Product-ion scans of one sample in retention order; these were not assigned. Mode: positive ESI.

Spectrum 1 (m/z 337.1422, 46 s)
mz = [116.0682,116.9747,129.1009,137.0673,148.9236,157.1375,164.8793,169.0909,172.1102,203.1385,211.1580,212.1472,213.1213,221.0921,225.1338,226.1578,236.0867,238.0305,244.0030,249.1663,251.9109,263.0764,267.1195,269.9867,272.1721,273.1796,284.6869,292.8655]
y = [9,10,31,12,11,9,10,11,9,14,9,10,14,10,9,31,10,10,9,65,9,11,11,10,100,17,11,9]

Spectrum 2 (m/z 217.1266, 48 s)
mz = [101.0589,105.0305,116.0665,119.0846,120.0792,127.0792,156.0746,170.0967,178.1052,183.1042,187.1048,191.0607,194.9469,197.0176,209.0909,215.0857]
y = [68,61,100,59,51,46,49,59,66,51,51,54,49,54,61,49]

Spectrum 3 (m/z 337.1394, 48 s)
mz = [96.0830,112.0388,112.0758,121.0386,129.1025,130.0996,155.0815,162.0167,175.1196,182.9939,183.0826,195.1467,197.0846,209.7641,226.1566,226.2022,249.1634,252.1404,254.1681,255.1441,263.0851,268.8957,269.7734,272.1708,295.0358,315.9875,317.2009,335.1764]
y = [10,10,13,12,10,10,9,11,17,10,17,10,16,10,38,12,100,10,10,15,10,10,14,92,9,10,12,19]

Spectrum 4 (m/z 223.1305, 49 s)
mz = [103.0536,104.0617,107.0471,109.0663,117.0583,118.0670,120.0411,120.0811,121.0857,122.9447,123.0373,123.1189,132.0805,137.0203,145.0991,147.0872,183.9850,185.0247,185.1004,187.0830,203.0405,205.0939,206.1231,214.9821,219.0120,221.0558]
y = [17,5,4,5,4,5,4,100,14,4,6,4,4,4,5,4,5,4,4,4,5,4,5,4,4,4]

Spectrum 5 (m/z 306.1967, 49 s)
mz = [87.1010,99.0543,102.0551,127.0434,129.0692,130.0526,130.0912,132.1027,133.1063,138.0649,147.0777,149.0833,155.1173,157.0604,157.1220,175.0712,183.1206,201.1273,202.1105,219.1327,220.1359,229.1179,231.1176,258.1433,261.1442,264.1795,270.1490,288.1557]
y = [12,6,20,6,11,5,5,42,10,6,78,5,10,8,5,87,5,7,7,100,17,13,5,8,6,8,6,31]

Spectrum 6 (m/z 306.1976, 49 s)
mz = [78.1126,102.0551,128.0519,129.0674,132.1015,147.0198,147.0768,148.0798,156.8904,157.0607,163.0382,163.0820,170.9847,173.1269,175.0716,176.0763,188.1451,201.1230,215.1397,219.1334,220.1355,221.1349,229.1169,242.0434,261.1475,270.1481,288.1559,289.1594]
y = [3,3,3,14,26,3,54,4,3,4,3,3,3,6,100,6,3,12,3,56,4,5,4,3,4,6,22,4]

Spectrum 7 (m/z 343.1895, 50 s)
mz = [101.1089,105.0061,105.0329,136.0748,141.0005,156.0796,159.0469,163.0757,164.0798,165.0764,176.1235,213.1608,226.1545,227.1625,244.1420,250.1644,257.2616,267.1544,268.1758,277.0816,285.1719,288.1543,326.0255,328.1794,340.1983,340.7003,341.1968,341.2295]
y = [5,4,44,4,5,5,5,100,12,5,4,5,7,4,4,5,4,5,4,6,6,5,5,5,5,9,11,5]

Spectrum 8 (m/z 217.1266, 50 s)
mz = [105.0331,118.0887,119.0412,147.0825,155.0629,156.0734,158.0930,162.0547,168.9991,179.0059,181.1242,183.0236,187.0559,189.0462,192.9810,195.9893,197.0540,201.0088,201.0764,202.0813,213.1409,215.0318,215.0872]
y = [78,89,100,74,70,70,78,78,70,70,70,85,70,78,78,78,70,82,78,70,74,78,82]

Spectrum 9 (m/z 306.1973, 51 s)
mz = [101.0709,102.0546,129.0666,132.1017,138.0883,141.0194,147.0771,148.0824,157.0628,163.0712,173.1299,175.0720,176.0750,176.1208,177.0793,183.1096,201.1232,207.0576,213.1235,219.1347,229.1188,230.1270,253.0821,258.1355,266.0506,270.1482,288.1546,289.1541]
y = [8,9,25,30,7,7,82,9,9,7,8,100,19,7,7,12,18,7,8,86,11,7,8,8,9,11,46,12]

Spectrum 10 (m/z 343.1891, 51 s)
mz = [98.9791,105.0326,106.0368,115.0364,120.0782,136.0771,140.1048,155.0381,163.0757,164.0788,164.1800,165.0729,175.0591,176.1261,205.1025,212.1365,213.0916,226.1455,227.0343,250.1586,258.0275,259.0441,273.1179,309.9380,324.1148,340.7027,341.1890]
y = [3,42,7,3,3,3,3,3,100,15,3,3,3,3,3,3,3,4,3,4,3,3,3,4,3,3,4]

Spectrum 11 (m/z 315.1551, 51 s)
mz = [87.9249,105.0332,106.0332,112.9920,119.0846,133.0215,138.0556,147.0776,149.0105,149.0592,150.0621,151.0585,155.1074,159.0243,172.0809,176.9873,177.0852,195.0440,229.0128,234.9875,254.1386,255.1453,257.2552,258.9097,258.9545,271.1696,291.0436,298.0556]
y = [5,36,12,5,4,4,5,5,5,100,9,4,4,5,5,5,5,5,5,4,5,5,5,5,5,5,4,5]

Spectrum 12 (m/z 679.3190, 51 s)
mz = [95.0607,164.0349,214.1202,222.0413,277.0849,313.1279,336.0160,337.1061,338.1140,339.1041,365.1364,366.0475,366.1390,366.2111,367.1410,391.1428,396.4572,411.9818,414.0385,467.0619,503.1425,558.9128,560.8886,567.9264,585.5972,675.5452]
y = [3,3,3,3,3,3,3,43,11,4,100,4,26,3,6,3,3,3,3,3,3,3,3,3,3,4]

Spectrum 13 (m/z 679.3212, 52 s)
mz = [178.9978,233.0743,243.1084,277.0847,335.1796,337.1023,338.1083,339.1124,365.1346,365.8382,366.1399,367.1396,368.1382,369.1693,377.4358,386.9779,396.9917,429.0308,476.0981,480.0844,521.6293,549.0482,560.0129,570.1647,650.0812]
y = [3,3,3,3,3,49,15,3,100,4,19,13,3,3,5,4,3,3,3,3,4,4,3,4,4]

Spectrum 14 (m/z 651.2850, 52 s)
mz = [110.9764,163.0102,206.1287,305.9734,306.1613,306.1936,309.1614,337.1037,338.1063,339.1088,351.2249,365.1359,389.0692,435.9314,560.0553,576.6585,584.2458]
y = [4,4,4,5,7,5,6,100,41,11,4,4,4,4,4,5,5]

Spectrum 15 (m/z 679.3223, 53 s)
mz = [137.0924,156.9700,239.9629,243.0867,247.1832,269.8452,329.7982,337.1045,338.1058,339.1132,341.9421,348.1798,365.0438,365.1341,366.1380,367.1395,386.0671,414.1515,489.5663,521.0754,593.1458]
y = [4,4,3,4,3,4,3,53,9,3,3,3,4,100,22,9,3,3,4,3,4]

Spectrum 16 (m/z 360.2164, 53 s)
mz = [104.0568,105.0335,106.0389,107.0388,115.0491,123.0461,136.9505,155.1098,163.0751,164.0788,165.0794,166.9453,181.0732,207.1519,210.1587,213.0769,228.1680,230.0820,245.1556,252.2287,303.1017,323.1775,323.2168,343.1490,358.1292,358.2070]
y = [4,43,3,3,3,4,3,4,100,13,7,4,4,3,3,3,4,5,3,3,4,4,4,3,3,3]

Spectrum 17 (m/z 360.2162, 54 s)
mz = [105.0339,106.0381,138.0322,145.0664,151.0023,163.0754,164.0770,181.0867,202.0700,203.0660,219.1357,227.0912,227.1785,253.8956,260.1107,261.1057,262.1154,325.0891,325.1536,341.2330,346.1425]
y = [38,3,3,4,3,100,22,3,3,3,3,4,2,3,3,3,3,3,3,3,3]

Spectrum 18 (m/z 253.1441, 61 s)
mz = [103.0545,105.0300,107.0479,110.0694,120.0815,121.0982,129.1089,137.0576,149.0605,157.0896,163.0787,165.9399,166.0861,167.0887,168.0957,173.0629,178.0230,185.0544,187.0205,193.0085,207.1125,230.0309,235.1074,236.1138,237.0675,243.0155,247.1583,251.1280]
y = [4,5,5,5,27,5,7,5,6,5,15,5,100,13,5,5,4,5,5,5,29,5,31,7,5,9,5,10]

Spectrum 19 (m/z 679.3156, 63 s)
mz = [105.0367,155.1520,202.0842,243.1055,311.0662,337.1052,338.1043,339.1123,348.1244,365.1365,366.0552,366.0932,366.1400,367.1343,381.1687,459.8585,472.5564,506.4750,508.4815,512.7180,588.6275,595.4824]
y = [4,3,4,3,4,62,15,7,3,100,3,3,14,8,4,4,4,3,4,4,3,3]

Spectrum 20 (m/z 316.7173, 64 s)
mz = [105.0328,106.0382,116.0751,123.0530,134.0554,149.0602,149.8368,150.0628,181.0921,183.0612,204.1363,220.0963,231.0453,234.0802,235.0559,243.1375,244.1282,248.1189,259.0474,266.2486,271.0486,296.0443,298.1655,300.1587,301.0839,308.1871,314.8966,315.0880]
y = [22,6,3,3,3,100,3,27,3,3,6,3,3,4,4,5,3,3,3,3,3,3,3,7,3,4,3,4]

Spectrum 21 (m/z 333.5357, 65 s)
mz = [105.0318,106.0381,108.0472,110.0727,114.0937,129.1044,145.1024,149.0597,150.0641,159.1137,169.0974,172.0654,185.1601,186.1256,202.1181,204.0533,229.1303,252.1330,271.0969,285.1585,298.0969,313.6701,315.1245,315.1684,316.1239,322.1565,327.8249,331.1529]
y = [10,6,3,7,4,3,3,100,19,3,3,3,3,3,3,3,4,4,3,3,3,4,17,3,7,4,6,3]

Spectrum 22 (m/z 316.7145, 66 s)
mz = [105.0338,106.0332,114.0916,129.0547,144.9588,149.0598,150.0634,152.0695,155.1100,157.0822,181.0814,215.0260,227.1453,238.0207,243.1397,256.1023,258.2224,265.0464,299.9465,304.1101,315.1048]
y = [25,8,5,5,5,100,19,4,5,5,4,7,4,4,4,4,4,5,4,4,4]

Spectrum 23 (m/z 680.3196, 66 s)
mz = [105.0347,123.0440,126.0504,139.0489,147.0777,149.0591,167.9617,184.0687,225.1183,233.0624,283.9914,295.1009,337.1070,337.2382,338.1070,339.1169,340.1140,341.2076,364.0724,365.1348,366.1404,367.1397,374.1409,486.5669,580.0778,597.5172,642.3693]
y = [5,5,3,4,4,7,4,3,5,3,3,4,73,4,24,3,4,3,3,100,21,3,3,4,4,4,3]

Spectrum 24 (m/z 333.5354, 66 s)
mz = [105.0332,110.0757,115.0919,141.1021,149.0598,150.0632,160.9960,189.0878,191.0332,213.1642,214.1232,220.1080,234.1197,238.1372,256.7963,262.1155,270.0806,270.1501,286.9171,305.1614,309.8646,311.0557,312.9626,315.1216,317.1263,321.8246,327.8319,328.1577]
y = [24,3,3,2,100,16,3,3,2,4,2,3,2,2,4,3,3,3,2,3,3,3,2,18,2,3,3,3]

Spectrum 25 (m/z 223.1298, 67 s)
mz = [91.0507,103.0571,105.0347,120.0434,120.0807,126.0795,131.0432,139.0034,141.9604,142.9526,143.9575,146.0716,150.0686,155.9828,159.9684,163.1145,165.0525,166.0862,167.0884,175.1171,177.1023,178.1068,179.9515,182.0271,195.1358,197.1824,198.1384,204.1044]
y = [5,5,5,5,71,5,6,5,5,6,6,5,6,6,9,5,6,100,16,9,33,6,7,5,5,5,7,5]

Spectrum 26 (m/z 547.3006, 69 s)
mz = [115.0541,117.0691,118.0655,130.0052,130.0656,131.0728,132.0800,142.0631,143.0683,144.0819,145.0887,146.0602,147.0634,159.0936,163.0761,170.0605,171.0603,188.0708,189.0723,189.0983,205.0972,206.0989,207.1060,231.1724,233.0704,311.2314,337.1033,365.1386]
y = [3,8,9,3,4,3,4,5,4,17,3,44,6,10,3,6,3,92,9,3,100,33,9,3,3,3,14,3]

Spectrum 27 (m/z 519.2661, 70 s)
mz = [118.0632,123.0198,123.9123,130.0632,132.0808,143.0728,144.0817,146.0606,147.0630,159.0909,160.0760,170.0588,188.0706,189.0724,205.0972,206.1002,207.1017,214.0943,215.0174,227.9222,315.1297,319.9302,472.0729,517.2573]
y = [11,2,2,8,13,6,6,58,8,5,2,5,96,16,100,14,3,2,2,2,2,2,2,2]

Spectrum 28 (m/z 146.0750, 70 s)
mz = [91.0518,110.0194,115.0564,116.0587,117.0560,117.9376,118.0653,119.0684,126.0460,127.0558,128.0495,141.0550,142.0698,143.0753,144.0810]
y = [5,6,6,6,35,6,100,21,7,5,6,6,6,17,87]

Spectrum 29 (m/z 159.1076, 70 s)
mz = [89.0386,102.0402,103.0655,111.0793,114.0917,115.0538,116.0485,117.0560,118.0621,129.1003,130.0645,132.0792,133.0836,136.0633,141.0479,142.0630,143.0680,157.0843]
y = [13,10,19,13,14,33,13,25,23,13,46,100,27,13,13,13,34,26]

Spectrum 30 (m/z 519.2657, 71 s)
mz = [115.0526,118.0657,130.0610,132.0810,142.0702,144.0803,146.0593,147.0622,159.0919,170.0589,188.0707,189.0742,205.0978,206.1005,207.1008,507.4904]
y = [2,14,3,3,3,10,40,5,3,5,76,11,100,15,3,3]

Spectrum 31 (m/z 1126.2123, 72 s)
mz = [118.0651,132.0761,144.0481,144.0787,145.0808,146.0607,159.0910,170.0578,188.0695,189.0756,205.0973,206.1017,369.1810,501.1511,574.0216,574.0883,661.4963,677.9791,720.1990,722.7035,734.6716,789.4092,789.9796,872.0676,884.0388,922.0063,923.0128,942.1991]
y = [11,5,7,18,6,19,8,12,96,19,100,7,6,10,6,5,6,5,5,7,6,6,6,5,6,59,11,6]

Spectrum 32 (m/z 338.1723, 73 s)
mz = [91.0525,117.0563,118.0643,129.0570,132.0823,134.0646,136.0678,142.0625,143.0748,144.0553,144.0852,146.0602,157.0797,167.0919,170.0605,179.1043,188.0720,189.0756,203.1398,205.0961,206.0996,230.1214,253.1233,276.1328,305.1961]
y = [9,8,39,9,21,13,13,11,12,10,11,27,11,12,20,10,100,17,11,41,10,10,10,37,9]

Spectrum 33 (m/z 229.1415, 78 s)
mz = [91.0507,111.0781,113.0957,116.0693,117.0002,118.0868,119.0854,125.9612,127.0412,128.0246,135.9473,145.1024,145.9288,149.0595,153.0591,159.0595,160.0540,169.1181,170.0631,171.0498,177.0932,183.1130,184.1135,186.1705,186.9608,211.1115,227.0882,227.1760]
y = [8,8,9,22,7,31,16,8,7,7,8,8,7,18,9,8,7,7,7,9,10,100,22,10,9,8,9,15]

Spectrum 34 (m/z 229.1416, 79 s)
mz = [84.0445,105.0336,115.0876,116.0718,118.0858,126.0460,149.0576,153.0911,155.1167,163.9382,165.9682,166.0861,168.9320,170.0450,181.0119,183.1127,184.1177,185.1628,186.9585,191.1075,191.1377,197.0708,199.0153,201.0942,211.1091,212.1045,227.1334,227.1738]
y = [6,10,7,13,41,6,27,6,7,9,8,7,6,6,6,100,12,6,14,6,6,7,7,8,10,7,7,16]

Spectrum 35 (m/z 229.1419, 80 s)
mz = [105.0340,118.0863,119.0875,138.0904,141.9554,149.0600,155.1167,181.9521,183.1129,184.1151,209.0692,211.1059,227.1754]
y = [3,29,4,6,2,4,4,2,100,16,2,4,3]

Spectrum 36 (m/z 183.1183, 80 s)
mz = [95.9702,97.9679,113.9622,115.9767,123.0417,125.0992,138.0511,138.0884,141.9603,145.0115,159.9761,163.0790,167.0227,179.0619]
y = [27,35,41,24,24,27,32,30,100,24,29,24,28,28]

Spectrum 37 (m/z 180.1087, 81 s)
mz = [97.9688,118.0455,119.0456,121.1022,127.0078,131.9711,134.9408,135.1095,139.9614,141.9581,143.1059,144.1107,149.0543,151.1173,155.1172,159.9708,161.0617,163.1297,165.0835,171.0838,173.0814,178.0550]
y = [27,31,27,31,34,27,41,29,36,41,50,24,31,33,27,34,29,30,36,100,29,27]

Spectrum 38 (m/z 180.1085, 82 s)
mz = [95.9740,97.1050,97.9690,107.0862,109.0393,110.0673,115.0918,123.0109,125.0946,130.9953,131.0590,137.0506,143.1081,144.1066,155.0406,155.0806,159.9687,165.0448,168.0905,170.0656,171.0856,178.0575]
y = [28,34,33,39,39,34,33,30,34,30,28,37,73,49,97,28,100,31,37,34,100,31]

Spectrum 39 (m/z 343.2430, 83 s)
mz = [105.0337,106.0333,107.0383,136.0773,144.1578,163.0755,164.0806,176.0996,179.0058,183.0994,184.1042,184.9922,185.1036,211.1023,229.1241,251.1563,254.0952,264.1471,269.0305,271.1237,285.0744,299.0826,303.0810,307.0187,325.1805,327.1750]
y = [60,3,5,4,3,94,10,3,4,100,12,3,4,3,4,3,5,4,3,4,4,3,4,3,3,4]

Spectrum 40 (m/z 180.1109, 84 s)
mz = [97.9689,109.0434,113.9640,118.0497,125.0590,125.0968,134.0184,137.0529,141.9620,142.0601,143.1069,144.1126,147.0077,147.0457,159.9666,160.0765,162.0858,163.0635,164.1316,165.0549,166.0526]
y = [39,44,39,39,34,37,34,39,37,36,100,37,32,46,58,44,61,42,42,34,36]

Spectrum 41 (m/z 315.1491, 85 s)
mz = [105.0335,106.0332,106.0722,117.0560,121.0233,131.0567,131.9869,136.0422,147.0800,149.0590,150.0630,150.1946,151.0656,171.0626,179.0749,183.1014,217.0726,225.1061,236.1041,241.1100,249.1218,297.0368,306.9942,313.1981]
y = [24,5,6,6,5,5,5,5,5,100,17,5,5,5,6,4,3,5,5,4,5,5,5,6]

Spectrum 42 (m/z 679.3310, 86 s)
mz = [105.0366,143.1046,183.1095,294.0155,305.0466,337.1052,338.1058,339.1023,340.1118,365.1360,365.1867,366.1371,367.1305,368.1538,405.0219,498.4217,505.9915,538.6531,557.1324,565.6021,566.1176,576.5152]
y = [4,4,4,5,4,49,11,3,3,100,6,27,4,3,3,4,4,3,5,3,4,5]

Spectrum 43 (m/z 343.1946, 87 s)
mz = [105.0335,106.0341,145.0640,151.1147,163.0751,164.0781,183.0994,184.1009,201.1272,232.1647,297.1651,301.8501,314.2195,341.2793,343.1898]
y = [47,4,4,4,100,17,18,3,4,3,4,4,3,4,3]

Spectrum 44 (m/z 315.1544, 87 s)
mz = [105.0331,105.1121,106.0375,142.9811,143.1142,149.0593,150.0619,155.0728,175.0775,182.9966,203.1171,216.0388,218.9974,241.1139,243.1241,244.0954,295.1418,305.1093]
y = [50,8,6,5,6,100,15,5,7,5,4,6,6,5,5,5,5,5]

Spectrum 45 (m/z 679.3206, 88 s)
mz = [130.0640,236.9116,285.0746,326.9811,335.1493,336.8476,337.1036,338.1060,340.1169,356.0707,365.1338,366.1381,367.1389,427.1430,439.1298,463.9950,465.0491,532.9150,565.3426]
y = [4,3,4,3,3,3,41,9,2,4,100,16,5,3,3,3,3,3,3]

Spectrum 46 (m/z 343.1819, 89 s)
mz = [105.0334,106.0368,107.0842,149.0566,163.0747,163.1170,164.0799,173.0473,183.0316,183.1010,229.0550,261.0126,263.0788,278.0555,281.0472,291.0912,324.0648,341.2773]
y = [40,6,4,9,100,5,13,6,4,19,5,5,6,5,6,5,5,5]

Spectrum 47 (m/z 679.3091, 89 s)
mz = [336.8512,337.1033,338.1095,339.1051,365.1344,366.1403,367.1389,409.1700,455.3079,455.9360,457.0999,473.1011,488.0590,523.1564,614.1402]
y = [4,41,17,3,100,32,8,4,4,4,4,4,4,3,4]

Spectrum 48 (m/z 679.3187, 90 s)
mz = [110.0693,155.1099,206.9745,261.9802,301.0354,313.0997,337.1044,338.1086,339.1172,348.1132,360.7188,365.0857,365.1355,365.1993,366.1379,367.1431,428.0389,474.9492,552.1133,581.6250,603.6608,612.2543]
y = [4,5,5,4,4,4,57,7,5,5,5,6,100,4,32,7,4,4,4,4,5,4]

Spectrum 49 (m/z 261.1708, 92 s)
mz = [99.9805,102.0547,105.0305,125.0568,130.0479,131.0554,132.1025,133.1064,139.0713,141.0879,142.0199,142.0491,142.9811,149.0979,162.0370,162.9646,171.1069,175.0723,197.1265,198.1124,199.1197,215.0638,231.0210,242.0403,243.0187,244.1152,245.1197,259.0779]
y = [4,4,4,4,32,5,100,8,5,4,5,4,5,5,5,4,4,4,4,34,7,8,4,5,5,30,12,5]

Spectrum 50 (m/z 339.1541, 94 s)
mz = [111.0687,112.9899,121.0365,136.0470,137.0669,148.9935,155.0629,157.0971,179.0732,181.0818,182.0897,183.0998,213.1032,215.1353,217.9454,223.0230,241.1040,244.1388,259.1098,263.9922,271.1860,284.1856,315.1682,321.1083,322.1086,333.9128,335.6626,337.1041]
y = [4,3,3,3,4,3,3,3,3,9,3,5,3,3,3,4,3,3,2,3,3,3,3,10,4,3,3,100]

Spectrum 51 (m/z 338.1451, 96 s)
mz = [93.0438,105.0347,151.0789,179.0033,181.0807,183.0975,191.7677,217.0540,228.0301,239.9754,303.0811,318.1366,321.0547,321.1093,322.1118,336.1838]
y = [55,73,52,58,100,70,70,67,64,61,58,64,67,82,73,64]

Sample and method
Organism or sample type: Homo sapiens
Acquired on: maXis
Material: skin swab
Dataset: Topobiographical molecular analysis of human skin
